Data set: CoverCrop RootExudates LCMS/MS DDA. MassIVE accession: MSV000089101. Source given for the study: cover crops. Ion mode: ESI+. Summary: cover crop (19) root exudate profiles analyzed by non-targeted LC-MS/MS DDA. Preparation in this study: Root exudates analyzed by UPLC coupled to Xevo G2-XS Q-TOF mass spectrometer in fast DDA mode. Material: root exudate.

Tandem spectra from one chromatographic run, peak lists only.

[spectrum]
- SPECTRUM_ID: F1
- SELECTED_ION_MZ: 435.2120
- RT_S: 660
                 Mass RelativeIntensity [%]
              89.0627                     7
             123.1190                     9
             147.1162                     9
             155.0146                    13
             200.0244                    10
             201.0212                    13
             211.1972                     7
             242.0773                     7
             249.1882                     6
             305.1753                     6
             309.1152                     7
             354.3731                    11
             355.2875                   100
             356.2783                    13
             375.2927                     6
             377.2800                    11
             390.3473                     9
             395.2401                     6

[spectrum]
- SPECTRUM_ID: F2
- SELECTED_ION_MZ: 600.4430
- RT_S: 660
                 Mass RelativeIntensity [%]
              85.0987                     7
              85.1034                     7
             109.1046                    11
             133.0876                    23
             179.0658                    10
             221.1416                     8
             237.0531                     7
             251.9833                     9
             280.0068                    12
             318.2737                    10
             389.1695                    10
             401.1180                     9
             478.1421                     9
             478.1819                   100
             479.1956                    14
             479.2057                     7
             554.2863                    11
             555.4086                    11

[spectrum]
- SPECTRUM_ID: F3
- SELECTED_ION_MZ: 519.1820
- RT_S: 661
                 Mass RelativeIntensity [%]
             123.1265                     9
             201.1673                     8
             230.1131                     7
             252.1949                     7
             258.1259                     9
             261.0562                    10
             285.1407                     7
             287.2019                     9
             311.3512                     8
             316.1904                    19
             320.2176                     7
             367.0942                    11
             385.2734                     7
             395.1268                    16
             397.1341                   100
             398.1500                     9
             438.1497                    13
             438.1639                    15

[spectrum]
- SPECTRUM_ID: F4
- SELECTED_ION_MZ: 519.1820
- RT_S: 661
                 Mass RelativeIntensity [%]
             135.0794                     8
             181.1248                    11
             225.0796                    10
             232.0738                    10
             248.1421                     8
             299.0276                    16
             311.0326                     6
             313.0430                    11
             325.0461                     6
             369.1863                     7
             395.1329                    18
             396.1475                    20
             397.1293                   100
             397.1425                    40
             405.2161                     7
             438.1372                     7
             438.1584                    18
             455.3815                     7

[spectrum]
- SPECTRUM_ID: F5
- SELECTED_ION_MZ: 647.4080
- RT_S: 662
                 Mass RelativeIntensity [%]
              81.0417                    50
             157.1068                   100
             177.1184                    32
             186.1246                    76
             193.1302                    28
             367.0979                    32
             415.1300                    26
             429.2509                    33
             444.2245                    30
             449.3457                    33
             453.7306                    31
             563.1326                    27
             565.1965                    26
             575.4401                    29
             585.4067                    50
             606.1133                    51
             607.1217                    38
             635.4050                    30

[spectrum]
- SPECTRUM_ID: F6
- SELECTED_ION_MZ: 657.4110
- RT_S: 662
                 Mass RelativeIntensity [%]
              89.0424                    17
             111.1252                    15
             133.0831                    44
             299.1802                    16
             348.1063                    14
             372.3291                    17
             415.2750                    26
             424.3747                    14
             429.1919                    24
             443.1327                    23
             444.2094                    25
             445.2336                    18
             459.1975                    15
             482.2835                    17
             540.6046                    17
             570.8602                    24
             573.1863                    49
             657.4057                   100

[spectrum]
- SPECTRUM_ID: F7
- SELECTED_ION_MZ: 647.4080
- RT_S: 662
                 Mass RelativeIntensity [%]
             112.1205                    60
             136.0806                    56
             186.1216                    48
             237.1622                    75
             255.1472                    52
             255.1554                    44
             335.2135                    46
             409.2284                    48
             425.2296                    44
             427.1824                    94
             437.3257                    96
             449.1687                    50
             475.3061                   100
             489.7249                    46
             490.6884                    44
             491.7697                    67
             567.2260                    71
             601.3121                    48

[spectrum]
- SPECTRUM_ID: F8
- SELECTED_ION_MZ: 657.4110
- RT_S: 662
                 Mass RelativeIntensity [%]
             108.0708                    12
             133.0875                    26
             133.1048                    15
             143.9545                    11
             219.0351                    20
             259.2024                    10
             262.0842                    10
             280.1856                    10
             331.2103                    14
             415.2519                    10
             459.2830                    18
             474.1587                    10
             477.3184                    13
             488.2061                    21
             542.4681                    16
             558.1146                    10
             593.8756                    28
             657.4106                   100

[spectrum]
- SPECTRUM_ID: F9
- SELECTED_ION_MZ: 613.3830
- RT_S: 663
                 Mass RelativeIntensity [%]
             133.0840                    26
             175.1030                    17
             177.1124                    59
             178.1231                    23
             204.1038                    12
             231.1021                    22
             301.2889                    11
             373.1713                    11
             383.0360                    12
             385.1843                    17
             415.2472                    17
             430.3427                    12
             442.0236                    22
             497.2733                    26
             533.4401                    11
             574.0981                    16
             579.4258                    14
             613.3801                   100

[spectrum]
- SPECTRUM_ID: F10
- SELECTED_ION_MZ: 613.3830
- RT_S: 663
                 Mass RelativeIntensity [%]
              89.0584                    52
             127.1488                    57
             131.0758                    81
             133.0807                    48
             133.0874                   100
             133.0940                    52
             135.1107                    36
             161.1250                    62
             177.1101                    86
             234.8677                    81
             271.2598                    52
             283.0573                    36
             325.8593                    41
             360.2308                    36
             367.2117                    54
             385.1897                    48
             415.2656                    73
             549.3671                    39

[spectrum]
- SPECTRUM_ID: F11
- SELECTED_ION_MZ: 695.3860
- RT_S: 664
                 Mass RelativeIntensity [%]
             172.1394                    35
             225.8848                    28
             319.1805                    31
             330.1041                    54
             375.0051                   100
             386.3085                    43
             398.3176                    31
             546.2324                    46
             573.0692                    29
             586.2873                    32
             596.4755                    46
             597.4457                    69
             628.0218                    43
             630.3190                    43
             632.4240                    29
             637.0530                    32
             649.4997                    31
             654.2291                    29

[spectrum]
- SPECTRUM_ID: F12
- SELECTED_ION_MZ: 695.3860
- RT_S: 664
                 Mass RelativeIntensity [%]
             128.9519                    46
             221.0802                    64
             361.7685                   100
             412.8471                    67
             431.0232                    51
             445.1348                    49
             474.1632                    51
             499.2070                    64
             574.0972                    51
             603.9623                    59
             612.4892                    62
             613.3472                    49
             614.9385                    51
             628.2864                    62
             636.3586                    51
             654.9673                    49
             666.8707                    54

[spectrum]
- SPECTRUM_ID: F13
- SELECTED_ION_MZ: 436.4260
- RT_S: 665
                 Mass RelativeIntensity [%]
              80.9485                     6
              93.0698                     6
             115.9640                     5
             122.0608                    10
             199.1114                     5
             279.8324                     8
             299.2136                     6
             308.3317                     6
             319.3444                     6
             338.2645                     5
             338.3058                     6
             354.3726                   100
             354.3912                    16
             355.3700                    17
             395.3381                     6
             396.2896                    14
             397.2219                     5
             418.4506                     5

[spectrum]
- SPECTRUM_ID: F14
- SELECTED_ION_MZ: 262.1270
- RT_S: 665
                 Mass RelativeIntensity [%]
              67.0549                    87
              95.0491                    53
             105.0655                    58
             109.1044                    61
             110.1057                    53
             119.0841                    68
             144.0879                    95
             149.1007                    50
             149.1065                    63
             151.1099                    87
             159.0180                    61
             179.0620                    76
             193.1122                    76
             222.1357                    61
             235.1162                    79
             245.1311                    55
             246.1268                    58
             248.1352                   100

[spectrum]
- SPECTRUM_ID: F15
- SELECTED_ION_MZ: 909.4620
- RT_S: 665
                 Mass RelativeIntensity [%]
             424.1804                     9
             466.2213                   100
             467.2210                    37
             557.8352                     9
             568.5878                     7
             667.2323                    10
             687.9089                     7
             706.8251                    11
             707.3788                     7
             733.1112                    14
             786.9316                     8
             790.4210                     9
             791.9318                     7
             827.4100                     7
             828.4384                     9
             868.3698                     7
             869.4932                    10
             909.4686                    17

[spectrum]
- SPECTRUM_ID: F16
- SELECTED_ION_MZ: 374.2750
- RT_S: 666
                 Mass RelativeIntensity [%]
              73.0450                    42
              73.0511                    88
             119.0756                    70
             126.1016                    68
             185.1446                    44
             215.1853                    52
             217.0574                    40
             231.0958                    44
             248.1285                    40
             248.1465                    40
             252.9426                    66
             268.0058                    62
             275.2097                    40
             288.2317                    46
             292.2118                   100
             333.1914                    50
             334.2042                    94
             338.2168                    42

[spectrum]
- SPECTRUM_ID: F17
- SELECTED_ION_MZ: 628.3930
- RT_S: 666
                 Mass RelativeIntensity [%]
             117.0940                   100
             148.9284                    44
             150.1030                    80
             152.0910                    58
             174.0430                    44
             177.1149                    46
             213.2241                    54
             221.1407                    42
             277.2289                    52
             301.0701                    44
             347.2544                    52
             374.8000                    42
             386.0089                    52
             421.1873                    50
             512.1074                    56
             536.8434                    46
             558.2536                    60
             587.3945                    48

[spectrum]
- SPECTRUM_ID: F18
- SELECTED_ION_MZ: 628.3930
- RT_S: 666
                 Mass RelativeIntensity [%]
              89.0617                    27
             128.0752                   100
             131.0759                    27
             131.1110                    22
             143.1148                    27
             181.1498                    26
             289.1747                    22
             326.1590                    23
             334.2428                    31
             336.8066                    46
             348.2420                    24
             350.2472                    56
             448.2051                    23
             478.1923                    25
             492.0705                    29
             499.0729                    24
             529.3146                    26
             547.2687                    27

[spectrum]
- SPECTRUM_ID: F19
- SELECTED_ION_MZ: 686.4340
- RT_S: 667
                 Mass RelativeIntensity [%]
             140.0723                    26
             153.0983                    18
             220.0579                    17
             301.1948                    17
             303.2019                    20
             358.9868                    24
             369.2108                    39
             370.0647                    19
             373.6810                    23
             385.1915                    25
             498.9650                    20
             502.3005                    23
             517.0950                    34
             551.0659                    32
             577.1694                    38
             577.7294                   100
             578.7494                    23
             612.7875                    23

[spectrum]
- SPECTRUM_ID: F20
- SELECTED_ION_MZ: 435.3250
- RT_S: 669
                 Mass RelativeIntensity [%]
              64.9863                    37
             137.1277                    32
             154.1620                    34
             156.9503                    50
             165.1364                    34
             205.1232                    54
             223.1383                    29
             252.0142                    32
             269.9800                    34
             318.1744                    54
             335.8391                    58
             348.7812                    55
             363.2318                    32
             375.2874                    39
             379.0934                    33
             391.1532                    32
             395.2119                   100
             395.2331                    38

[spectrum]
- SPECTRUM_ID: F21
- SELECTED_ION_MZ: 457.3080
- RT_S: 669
                 Mass RelativeIntensity [%]
              88.0804                    47
             104.9882                    35
             110.1068                    19
             117.0442                    27
             155.1168                    26
             168.1463                    19
             218.9267                    33
             239.1115                    20
             277.9933                    28
             293.1890                    24
             309.8118                    35
             335.1773                    27
             337.2901                    24
             340.9259                    22
             344.2229                    28
             417.2598                    21
             440.3347                    30
             457.3084                   100

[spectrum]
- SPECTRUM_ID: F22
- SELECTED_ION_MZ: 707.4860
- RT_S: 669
                 Mass RelativeIntensity [%]
             237.1336                     7
             379.1762                    11
             386.7570                     5
             437.2393                     6
             509.1695                    10
             512.8417                     6
             530.7396                     8
             534.1407                     9
             592.0870                     6
             619.2664                    12
             623.4971                     7
             627.3995                     9
             642.9071                     6
             663.1141                     7
             667.2531                     8
             667.2775                    11
             692.6776                    13
             707.4907                   100

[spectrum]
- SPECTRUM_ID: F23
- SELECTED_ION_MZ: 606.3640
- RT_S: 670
                 Mass RelativeIntensity [%]
              99.0865                   100
             112.9872                    52
             133.0871                    57
             207.0743                    57
             235.1892                    42
             287.1342                    40
             295.1089                    50
             311.2274                    38
             343.1667                    62
             408.7577                    67
             463.3051                    55
             509.3951                    75
             524.9832                    50
             556.3640                    55
             560.2730                    43
             565.1955                    45
             571.2927                    43
             574.6423                    42

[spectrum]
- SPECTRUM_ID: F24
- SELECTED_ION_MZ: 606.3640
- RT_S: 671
                 Mass RelativeIntensity [%]
             133.0915                    24
             280.1789                    21
             294.0908                    22
             296.1524                    19
             330.2170                    27
             332.0852                    23
             343.2254                    17
             365.1710                    17
             379.3418                    18
             396.9133                    25
             460.2697                    22
             519.4529                    19
             521.0593                    24
             523.1110                    18
             523.9863                    18
             543.2889                    18
             564.3533                    34
             606.3712                   100

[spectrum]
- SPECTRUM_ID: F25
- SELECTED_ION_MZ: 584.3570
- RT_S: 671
                 Mass RelativeIntensity [%]
              89.0655                    50
             101.0660                   100
             151.0737                    47
             173.1181                    40
             227.0786                    35
             302.2065                    35
             321.1984                    45
             323.2411                    37
             329.2011                    40
             350.1848                    35
             385.1808                    67
             386.1883                    62
             391.7959                    52
             406.2168                    35
             486.3372                    55
             512.3228                    47
             516.2064                    37
             549.0018                    65

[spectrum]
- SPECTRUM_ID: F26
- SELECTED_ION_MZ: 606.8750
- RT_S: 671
                 Mass RelativeIntensity [%]
             158.9065                    50
             181.0521                    60
             245.0627                    62
             280.1052                    50
             322.1451                    67
             343.2284                    62
             348.1870                    60
             350.2290                    62
             375.1026                    72
             397.1437                    53
             403.1891                    62
             437.0844                    50
             443.1151                   100
             461.1277                    50
             465.8626                    70
             504.0600                    50
             513.3490                    70
             543.3275                    58

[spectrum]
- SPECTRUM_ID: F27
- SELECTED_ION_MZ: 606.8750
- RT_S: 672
                 Mass RelativeIntensity [%]
             109.0660                    79
             227.1258                    85
             236.1697                   100
             297.0593                    36
             349.1283                    42
             360.1258                    49
             365.1913                    42
             401.1678                    38
             432.1757                    51
             437.9529                    79
             463.3041                    43
             479.3182                    49
             493.3510                    62
             519.6673                    98
             549.1791                    47
             560.1857                    47
             586.3931                    55
             590.4797                   100

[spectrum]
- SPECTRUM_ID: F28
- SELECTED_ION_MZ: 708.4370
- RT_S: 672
                 Mass RelativeIntensity [%]
             133.0864                    30
             203.1767                    26
             223.1278                    26
             239.1619                    44
             274.1703                    26
             281.1716                    36
             313.2739                    28
             425.1834                    29
             443.2993                    40
             462.1467                    32
             472.1968                    29
             568.3442                    30
             592.8884                    80
             615.4235                    29
             673.2266                    28
             679.4271                    33
             699.9921                    39
             708.4454                   100

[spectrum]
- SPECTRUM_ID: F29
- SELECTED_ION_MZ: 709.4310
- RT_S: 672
                 Mass RelativeIntensity [%]
             133.0849                     5
             388.9961                     5
             406.9520                     5
             437.3773                     5
             467.7982                     5
             472.2810                    12
             486.1534                     6
             501.3728                     8
             545.8745                    13
             554.2815                     5
             564.8526                     5
             617.3911                     5
             624.3140                     5
             628.9869                     8
             629.2296                    11
             651.2020                     7
             687.3351                     5
             709.4388                   100

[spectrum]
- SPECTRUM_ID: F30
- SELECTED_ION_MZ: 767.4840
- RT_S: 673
                 Mass RelativeIntensity [%]
             177.1111                     5
             352.3289                     5
             369.1444                     5
             412.1722                     5
             429.2629                     5
             495.2801                     5
             505.3393                     8
             543.4697                     5
             599.7961                     6
             612.3970                     7
             616.5230                     8
             658.3813                     6
             667.2477                     8
             682.2158                    12
             683.4963                     5
             707.3594                     5
             754.9219                    13
             767.4872                   100

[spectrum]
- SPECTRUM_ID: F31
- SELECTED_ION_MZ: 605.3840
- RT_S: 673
                 Mass RelativeIntensity [%]
              74.0726                    25
             131.1045                    16
             292.1826                    17
             361.1373                    17
             403.1407                    34
             419.9758                    20
             433.8656                    27
             447.0329                    42
             465.3541                    17
             478.9058                    30
             480.3246                    18
             499.3342                    18
             546.2751                    24
             564.9944                    19
             570.1927                    17
             575.3585                    28
             585.3752                    31
             605.3914                   100

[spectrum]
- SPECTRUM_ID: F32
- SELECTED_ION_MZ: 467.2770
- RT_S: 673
                 Mass RelativeIntensity [%]
             125.0990                     7
             133.0879                     4
             148.0650                     4
             151.1069                     4
             197.8863                     4
             212.0944                     4
             240.2740                     4
             322.1933                     4
             340.1823                     4
             367.9254                     6
             385.1663                    30
             385.1812                   100
             385.1996                    17
             385.8622                     3
             386.1895                    25
             408.2901                     6
             427.2427                     8
             449.2225                     4

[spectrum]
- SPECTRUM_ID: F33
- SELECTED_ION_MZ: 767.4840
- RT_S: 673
                 Mass RelativeIntensity [%]
             119.0984                    83
             271.1460                    48
             360.1576                    48
             381.1924                    55
             396.1876                    64
             399.2286                    45
             457.6524                    43
             494.1255                    79
             525.3037                    57
             555.1172                    52
             572.9027                    45
             647.4456                    43
             649.2446                    43
             704.9111                    55
             727.3798                   100
             729.4642                    52
             732.4006                    81
             761.7672                    43

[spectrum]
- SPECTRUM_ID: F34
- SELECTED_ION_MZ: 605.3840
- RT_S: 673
                 Mass RelativeIntensity [%]
             139.1164                    69
             300.1983                    36
             306.1704                    36
             322.1935                    51
             363.3091                    45
             371.1948                    62
             392.2048                    55
             412.3297                    51
             437.2199                   100
             439.1301                    36
             442.3620                    36
             469.1426                    47
             496.8268                    44
             531.2817                    69
             539.0919                    45
             546.2382                    36
             559.3833                    51
             583.3759                    95

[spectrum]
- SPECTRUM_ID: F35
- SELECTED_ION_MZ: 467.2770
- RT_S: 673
                 Mass RelativeIntensity [%]
              90.9710                     4
             121.0947                     5
             125.0984                     4
             152.0673                     6
             181.0288                     4
             193.0092                     6
             195.1250                     5
             283.1829                     7
             315.0846                     5
             365.1981                     7
             385.1789                   100
             386.1770                    13
             386.1935                    28
             400.4602                     4
             421.2616                     5
             427.2082                     6
             427.2318                     4
             467.2810                     9

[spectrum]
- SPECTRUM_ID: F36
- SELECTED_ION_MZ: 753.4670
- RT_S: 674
                 Mass RelativeIntensity [%]
             255.1300                     7
             371.1664                     7
             403.3226                     7
             450.7535                     6
             475.2317                     7
             486.0631                    10
             523.3446                     6
             559.3953                     7
             565.8430                     9
             591.4248                    12
             596.1425                     8
             673.0081                     6
             687.3481                    10
             723.9427                     6
             724.9487                    10
             730.3864                     6
             736.3461                     7
             753.4727                   100

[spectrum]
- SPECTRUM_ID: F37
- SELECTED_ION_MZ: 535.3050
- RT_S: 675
                 Mass RelativeIntensity [%]
              98.9237                    40
             139.1125                    30
             140.0681                    30
             201.1577                    30
             226.9111                    34
             248.0557                    36
             363.7914                   100
             379.7950                    46
             405.0837                    29
             411.7638                    29
             434.0492                    39
             454.1269                    49
             491.3121                    46
             494.3064                    86
             495.2448                    37
             505.3530                    53
             513.2986                    70
             527.2256                    46

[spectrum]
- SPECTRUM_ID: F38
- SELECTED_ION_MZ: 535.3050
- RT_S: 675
                 Mass RelativeIntensity [%]
             103.0589                    57
             184.1282                    37
             191.0780                    82
             202.1342                    34
             251.1542                    32
             264.1169                    40
             371.2605                    84
             385.1817                    50
             420.2200                    85
             426.2355                    44
             436.0831                    71
             454.4271                    68
             460.1497                   100
             487.2303                    35
             494.3063                    41
             517.3835                    75
             518.2952                    44
             535.3069                    78

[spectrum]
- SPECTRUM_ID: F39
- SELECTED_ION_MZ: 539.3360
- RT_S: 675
                 Mass RelativeIntensity [%]
             133.0845                    55
             149.0284                    49
             235.1722                    51
             240.2409                    57
             304.1492                    55
             315.1227                    53
             340.2807                    55
             357.2699                    70
             457.2516                    64
             478.3614                    72
             484.2129                    77
             493.3528                    53
             494.4090                    51
             495.3547                   100
             498.3171                    55
             499.3438                    77
             503.3669                    77
             504.3240                    87

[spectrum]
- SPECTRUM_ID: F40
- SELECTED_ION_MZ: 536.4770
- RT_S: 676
                 Mass RelativeIntensity [%]
              93.0685                    26
             126.1018                    18
             139.0422                    18
             184.1363                   100
             184.1459                    20
             206.1553                    19
             241.1798                    33
             266.2114                    18
             305.2475                    23
             308.2157                    18
             310.3532                    18
             318.7973                    37
             320.2369                    19
             335.0122                    18
             394.2337                    25
             454.4334                    68
             473.3247                    25
             495.2935                    19

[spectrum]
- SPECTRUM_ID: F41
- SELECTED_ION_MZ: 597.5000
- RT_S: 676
                 Mass RelativeIntensity [%]
             115.0833                    77
             115.0926                    16
             116.0852                    12
             119.0871                    12
             323.2674                   100
             323.2842                    17
             324.2592                    43
             324.2725                    19
             341.2809                    40
             357.0980                    11
             359.3130                    12
             368.2202                    11
             387.8641                    22
             453.2005                    13
             487.3281                    12
             562.3774                    12
             569.8723                    12
             572.6793                    13

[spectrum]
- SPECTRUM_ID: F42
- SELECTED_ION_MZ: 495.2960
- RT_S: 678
                 Mass RelativeIntensity [%]
              85.0992                    37
             114.0536                    43
             184.1157                    46
             267.0278                    43
             277.2544                    36
             294.1835                    37
             310.1639                    37
             325.2592                    52
             335.1361                    70
             342.1897                    39
             397.1061                    37
             407.2859                    49
             409.2732                   100
             431.8818                    36
             434.4207                    58
             445.7820                    73
             466.2643                    54
             481.2636                    66

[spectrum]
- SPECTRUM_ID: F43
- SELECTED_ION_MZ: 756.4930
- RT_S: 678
                 Mass RelativeIntensity [%]
             111.0794                     2
             117.0656                     4
             131.0655                     2
             157.1285                     3
             185.1287                     2
             227.1267                     3
             375.2317                     3
             417.2443                     3
             428.1594                     3
             433.3076                     2
             443.2121                     4
             445.1653                     2
             448.2082                     2
             490.9437                     3
             514.1158                     3
             583.2567                     2
             622.4059                     4
             756.5002                   100

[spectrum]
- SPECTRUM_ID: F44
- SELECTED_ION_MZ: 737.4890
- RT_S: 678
                 Mass RelativeIntensity [%]
             140.0815                   100
             159.1181                    42
             257.1302                    38
             300.8191                    50
             317.2044                    42
             328.1860                    42
             385.1735                    46
             412.2876                    44
             430.3648                    42
             460.1684                    38
             464.2287                    63
             478.3038                    63
             481.2431                    38
             483.7906                    50
             635.3943                    50
             641.3998                    42
             677.4852                    38
             720.5988                    40

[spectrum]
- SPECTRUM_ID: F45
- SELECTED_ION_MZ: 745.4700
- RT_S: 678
                 Mass RelativeIntensity [%]
             204.1623                     7
             213.0849                     5
             365.1469                     5
             385.1804                     5
             402.1886                     6
             415.2688                     5
             416.8145                     7
             467.2394                     6
             503.4209                     5
             514.2813                     7
             517.2580                     5
             528.2791                     5
             551.7387                     5
             578.7784                     6
             630.2446                     5
             632.9258                    10
             714.9095                    10
             745.4800                   100

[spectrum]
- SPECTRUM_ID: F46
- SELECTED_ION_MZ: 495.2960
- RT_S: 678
                 Mass RelativeIntensity [%]
             133.0853                    34
             139.9215                    51
             180.1440                    34
             228.1499                   100
             244.8595                    39
             312.1835                    46
             334.1366                    38
             386.1945                    70
             399.2351                    39
             405.2940                    34
             413.2093                    54
             414.2078                    39
             415.2762                    41
             440.2675                    69
             445.7742                    34
             448.6778                    49
             451.2719                    39
             455.2762                    34

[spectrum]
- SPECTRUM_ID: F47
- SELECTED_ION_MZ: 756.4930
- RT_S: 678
                 Mass RelativeIntensity [%]
             125.0912                     2
             131.0483                     2
             149.1033                     3
             157.1226                     5
             248.1026                     2
             273.8548                     2
             372.1859                     3
             417.8756                     2
             463.2930                     5
             516.8466                     4
             542.9400                     2
             588.4329                     4
             628.8084                     3
             672.9637                     2
             695.4869                     4
             710.8934                     3
             723.4928                     5
             756.4943                   100

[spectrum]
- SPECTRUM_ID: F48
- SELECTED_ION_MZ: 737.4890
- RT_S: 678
                 Mass RelativeIntensity [%]
             184.0722                     5
             213.0213                     5
             227.1635                     4
             289.2142                     4
             385.1793                     8
             392.1864                     5
             422.0706                     5
             511.3836                    16
             529.3604                     6
             569.0952                     7
             652.8253                     6
             686.4298                     5
             694.4621                     5
             709.4612                     7
             719.2209                     6
             720.4728                     5
             731.0666                     7
             737.4954                   100

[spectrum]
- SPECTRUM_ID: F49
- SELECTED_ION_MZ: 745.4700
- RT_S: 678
                 Mass RelativeIntensity [%]
             131.0741                    48
             265.1635                    50
             291.8682                    48
             338.9682                    55
             357.1724                    43
             417.2485                    55
             451.3207                    43
             509.1673                    73
             553.4243                    43
             574.3101                    98
             581.7629                   100
             582.1973                    64
             631.3816                    57
             667.9634                    48
             701.4041                    64
             702.4369                    52
             729.4382                    45
             737.8732                    55

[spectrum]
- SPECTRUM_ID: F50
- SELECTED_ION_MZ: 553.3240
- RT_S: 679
                 Mass RelativeIntensity [%]
              98.9213                    27
             127.0732                    29
             175.1336                    28
             181.0968                    31
             310.9274                    26
             327.2206                    31
             330.2742                    31
             363.1233                   100
             374.0388                    31
             378.9283                    27
             446.2583                    27
             495.2874                    72
             512.2764                    51
             513.3043                    40
             518.2435                    50
             519.3264                    42
             532.8534                    35
             543.6252                    45

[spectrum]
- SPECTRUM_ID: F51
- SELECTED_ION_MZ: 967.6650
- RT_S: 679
                 Mass RelativeIntensity [%]
             251.0911                     5
             256.1080                     5
             330.3359                    12
             461.3673                     5
             557.9486                    10
             566.4100                     5
             604.9135                     4
             616.3299                     5
             698.7729                     5
             880.2612                     6
             884.0491                     4
             885.3916                     5
             885.7403                     5
             897.5630                     5
             923.3762                     6
             939.3035                     6
             956.8831                    10
             967.6752                   100

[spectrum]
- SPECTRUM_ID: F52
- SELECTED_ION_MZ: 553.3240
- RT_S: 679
                 Mass RelativeIntensity [%]
              71.0871                    73
              87.0447                    67
             123.1128                    64
             154.1355                    61
             337.0529                    79
             368.2434                    64
             371.2410                    67
             379.1780                    82
             409.2109                    64
             419.3321                   100
             444.0253                    70
             448.8944                    67
             478.0917                    76
             493.3643                    73
             508.2868                    64
             512.0140                    73
             514.3174                    85
             517.3912                    64

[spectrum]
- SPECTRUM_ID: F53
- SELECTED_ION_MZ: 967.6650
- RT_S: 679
                 Mass RelativeIntensity [%]
             115.0760                     4
             244.0982                     4
             509.1582                     5
             560.6498                     4
             735.3922                     5
             765.0291                     8
             770.9029                     6
             784.3818                     4
             864.2674                     4
             904.3625                     7
             949.7828                     7
             967.6595                   100

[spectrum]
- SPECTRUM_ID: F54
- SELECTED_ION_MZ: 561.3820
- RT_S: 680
                 Mass RelativeIntensity [%]
             103.0449                    21
             109.1050                    11
             180.1091                    25
             233.1266                    28
             250.9544                     9
             268.9664                     9
             306.2086                    14
             306.2525                    14
             319.0363                     9
             394.0731                     9
             439.8118                    19
             507.3194                    11
             517.3291                     9
             521.3280                    34
             530.4802                    10
             539.0065                    19
             547.1722                    29
             561.3821                   100

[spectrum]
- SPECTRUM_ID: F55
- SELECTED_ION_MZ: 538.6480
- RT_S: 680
                 Mass RelativeIntensity [%]
             123.9478                    39
             222.9088                    30
             256.2577                    91
             257.2528                    45
             257.2706                   100
             281.2193                    38
             309.2747                    56
             310.2795                    46
             310.2925                    45
             310.3132                    68
             327.2200                    48
             343.0001                    29
             360.3331                    46
             370.8634                    28
             372.2441                    33
             479.4448                    73
             498.2532                    83
             499.3409                    36

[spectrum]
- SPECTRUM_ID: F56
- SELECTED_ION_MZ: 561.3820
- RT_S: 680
                 Mass RelativeIntensity [%]
              83.0244                    15
             177.0524                    12
             203.0936                    14
             223.1638                    14
             281.1341                    14
             283.1789                    23
             317.1156                    15
             334.1190                    17
             367.1779                    18
             404.9738                    17
             475.3763                    14
             483.3754                    21
             502.3758                    17
             503.3023                    20
             505.3142                    17
             521.3320                    26
             523.4547                    14
             561.3749                   100

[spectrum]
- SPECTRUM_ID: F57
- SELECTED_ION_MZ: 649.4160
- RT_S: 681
                 Mass RelativeIntensity [%]
              94.9500                     3
             210.1167                     5
             283.1624                     3
             289.1544                     7
             315.1078                     5
             332.2237                     3
             371.1978                     3
             414.3519                     4
             453.2707                     4
             479.2449                     6
             530.3242                     3
             547.8129                     6
             570.8617                    12
             620.9131                    10
             621.9071                     4
             632.3989                     5
             639.0578                     3
             649.4232                   100

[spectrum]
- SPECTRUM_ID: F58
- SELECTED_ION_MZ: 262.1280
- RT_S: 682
                 Mass RelativeIntensity [%]
              91.0522                    26
              95.0896                    26
             119.0885                    61
             129.0713                    24
             134.0192                    27
             135.1054                    25
             137.1010                    52
             139.0675                    27
             185.1240                    26
             187.0008                    24
             193.1048                    39
             218.0957                    24
             222.1878                    27
             232.1180                    26
             235.0739                    33
             246.1393                    43
             247.1341                    60
             247.1473                   100

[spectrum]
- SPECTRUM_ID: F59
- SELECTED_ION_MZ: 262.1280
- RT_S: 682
                 Mass RelativeIntensity [%]
              93.0703                    12
              95.0836                    15
             109.0987                    11
             116.9619                    18
             150.1010                    11
             151.1167                    12
             162.0882                    12
             176.0795                    13
             180.9922                    15
             207.1023                    15
             208.1123                    12
             219.1068                    13
             229.0850                    16
             229.1001                    12
             233.0962                    14
             246.1315                    18
             247.1257                    27
             247.1437                   100

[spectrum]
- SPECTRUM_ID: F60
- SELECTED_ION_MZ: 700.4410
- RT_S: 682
                 Mass RelativeIntensity [%]
             101.1010                    66
             133.0892                    62
             226.9536                    91
             228.1662                    75
             241.2119                   100
             257.2438                    72
             277.1244                    81
             334.1626                    62
             377.2209                    75
             403.3221                    72
             423.2670                    62
             429.3345                    62
             465.1694                    72
             547.9582                    69
             640.5401                    72
             659.2518                    94
             660.2429                    69
             661.2681                    66

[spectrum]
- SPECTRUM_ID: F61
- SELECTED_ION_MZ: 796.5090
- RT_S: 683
                 Mass RelativeIntensity [%]
             139.0667                     6
             185.0679                     6
             241.0704                     7
             266.2019                    10
             269.1376                     7
             293.1072                    19
             329.2233                    10
             423.7554                     6
             434.2477                     7
             439.2983                     8
             445.1885                     6
             449.4379                     6
             512.9355                     6
             532.6984                    15
             603.3549                     6
             653.4348                     6
             750.3300                     6
             796.5129                   100

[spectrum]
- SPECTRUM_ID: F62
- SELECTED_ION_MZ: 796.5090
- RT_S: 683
                 Mass RelativeIntensity [%]
             267.2093                     3
             316.1929                     5
             348.0804                     4
             402.3119                     7
             404.3508                     6
             421.4725                     3
             433.0241                     3
             445.2975                     7
             503.5708                     4
             519.3329                     4
             533.7836                     4
             628.4417                     5
             654.3762                     4
             738.4135                     6
             753.4124                     4
             755.3538                     4
             778.5343                     9
             796.5139                   100

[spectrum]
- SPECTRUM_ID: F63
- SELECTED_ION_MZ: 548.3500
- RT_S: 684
                 Mass RelativeIntensity [%]
              67.0543                    46
             151.1112                    33
             227.0761                    51
             321.2395                   100
             358.1948                    93
             360.8535                    44
             399.8592                    42
             426.1748                    35
             447.7832                    35
             464.5575                    37
             484.3955                    53
             488.3011                    67
             507.3266                    39
             510.3113                    58
             513.4406                    49
             525.3488                    40
             531.4382                    35
             533.3937                    61

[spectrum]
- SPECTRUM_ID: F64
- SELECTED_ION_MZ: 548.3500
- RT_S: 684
                 Mass RelativeIntensity [%]
              95.0854                    49
             115.0764                    47
             121.0624                    44
             198.1066                    47
             221.1484                    47
             256.2643                    81
             284.3020                    56
             295.1522                    70
             303.1091                    72
             362.3208                    56
             363.2629                    56
             394.1678                   100
             432.1219                    44
             480.2696                    49
             487.1782                    44
             504.3365                    47
             508.4062                    65
             536.1661                    49

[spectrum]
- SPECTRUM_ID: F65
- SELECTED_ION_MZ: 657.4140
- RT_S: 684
                 Mass RelativeIntensity [%]
              89.0594                    74
             133.0821                    32
             133.0930                    81
             184.0742                   100
             284.1571                    89
             302.1694                    42
             318.1986                    49
             459.2872                    48
             459.2996                    35
             483.2508                    39
             491.4761                    35
             510.3772                    43
             529.3714                    58
             545.2128                    53
             551.6590                    32
             616.4369                    54
             635.3437                    57
             646.0784                    33

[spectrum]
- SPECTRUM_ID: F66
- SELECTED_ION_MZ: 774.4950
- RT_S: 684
                 Mass RelativeIntensity [%]
              62.9836                    50
              81.0655                    47
             107.9662                    61
             151.1165                    63
             184.0747                   100
             184.0824                    74
             255.1579                    50
             363.1740                    47
             457.2867                    61
             508.0646                    53
             604.0748                    55
             620.5617                    53
             652.9061                    71
             691.9128                    50
             696.9976                    71
             718.7448                    79
             757.2449                    58
             765.5340                    87

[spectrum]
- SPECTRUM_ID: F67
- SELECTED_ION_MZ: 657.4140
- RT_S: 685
                 Mass RelativeIntensity [%]
             153.1131                    91
             221.1490                    55
             339.1930                    52
             386.2227                   100
             401.0959                    52
             421.1736                    67
             469.3310                    62
             477.1876                    79
             488.2251                    64
             490.2592                    67
             498.2563                    52
             535.4045                    60
             555.3512                    60
             586.2548                    55
             616.8840                    71
             617.4142                    60
             633.5615                    76
             640.4466                    79

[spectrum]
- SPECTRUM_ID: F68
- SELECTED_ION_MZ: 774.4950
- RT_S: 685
                 Mass RelativeIntensity [%]
             184.0770                     6
             229.2242                     6
             242.9376                     5
             327.2773                     7
             370.8086                     5
             374.2123                     6
             453.1284                     6
             461.1477                     5
             470.1999                     5
             635.8173                     7
             648.4025                    14
             666.6805                     6
             667.5918                     7
             671.1350                     5
             689.0701                     6
             717.4282                     5
             764.8661                     6
             774.5049                   100

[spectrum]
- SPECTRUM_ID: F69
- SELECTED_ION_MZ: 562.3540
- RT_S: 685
                 Mass RelativeIntensity [%]
             123.1218                    25
             137.1062                    20
             140.0453                    17
             165.1625                    15
             194.1943                    20
             263.1713                    18
             310.8563                    23
             350.7844                    17
             398.3464                    19
             403.2133                    21
             439.2753                    17
             465.3504                    16
             467.4109                    28
             473.3553                    18
             503.2148                    17
             516.3439                    17
             521.1489                    17
             562.3461                   100

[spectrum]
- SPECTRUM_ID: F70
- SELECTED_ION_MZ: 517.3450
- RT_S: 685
                 Mass RelativeIntensity [%]
             184.8876                    20
             300.2029                    17
             303.2116                    13
             332.1918                    17
             334.9190                    13
             337.2908                    15
             359.3262                    33
             392.2217                    13
             419.2420                    17
             419.4360                    19
             432.9477                    17
             433.4596                    17
             446.3180                    14
             459.2947                    20
             481.3802                    14
             499.3560                    15
             500.2342                    15
             517.3405                   100

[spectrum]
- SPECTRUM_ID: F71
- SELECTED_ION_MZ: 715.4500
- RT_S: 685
                 Mass RelativeIntensity [%]
              89.0549                    12
              89.0617                    13
             133.0841                    32
             175.0988                    12
             177.1104                    24
             233.1743                    13
             345.0642                    12
             425.3120                    12
             441.8077                    14
             459.2948                    14
             503.3020                    34
             561.3812                    19
             570.2652                    15
             575.5013                    19
             653.2126                    16
             669.2880                    19
             699.5386                    17
             715.4425                   100

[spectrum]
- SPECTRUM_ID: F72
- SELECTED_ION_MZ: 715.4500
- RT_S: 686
                 Mass RelativeIntensity [%]
              85.1048                     9
             177.1119                     8
             294.2152                     6
             348.7411                     5
             376.3320                    11
             389.4165                     8
             495.2339                     5
             501.4913                     5
             503.3067                    13
             536.4042                     7
             543.4813                    11
             574.4259                     7
             579.0224                     7
             589.0168                     6
             604.2344                     5
             669.4103                     7
             683.0031                     5
             715.4556                   100

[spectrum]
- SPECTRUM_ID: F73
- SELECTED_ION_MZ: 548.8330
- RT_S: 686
                 Mass RelativeIntensity [%]
              87.0414                    42
             101.0571                    42
             189.9757                    76
             211.0192                    54
             220.1905                   100
             356.9095                    42
             374.9285                    58
             379.7780                    56
             383.3514                    42
             385.1779                    96
             408.2645                    44
             417.0664                    78
             418.2464                    44
             458.2612                    42
             509.3373                    58
             513.3008                    46
             531.4421                    54
             535.3352                    48

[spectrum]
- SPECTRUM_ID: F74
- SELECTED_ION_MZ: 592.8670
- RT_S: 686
                 Mass RelativeIntensity [%]
             101.0646                    13
             240.1959                    10
             319.3047                    10
             341.3101                    11
             393.1440                    12
             394.3564                    10
             411.3616                    28
             411.3881                    12
             412.3759                   100
             413.3619                    32
             416.2610                    11
             423.2928                    17
             430.3801                    15
             481.5679                    13
             494.4965                    12
             564.3790                    10
             570.3799                    12
             592.8642                    44
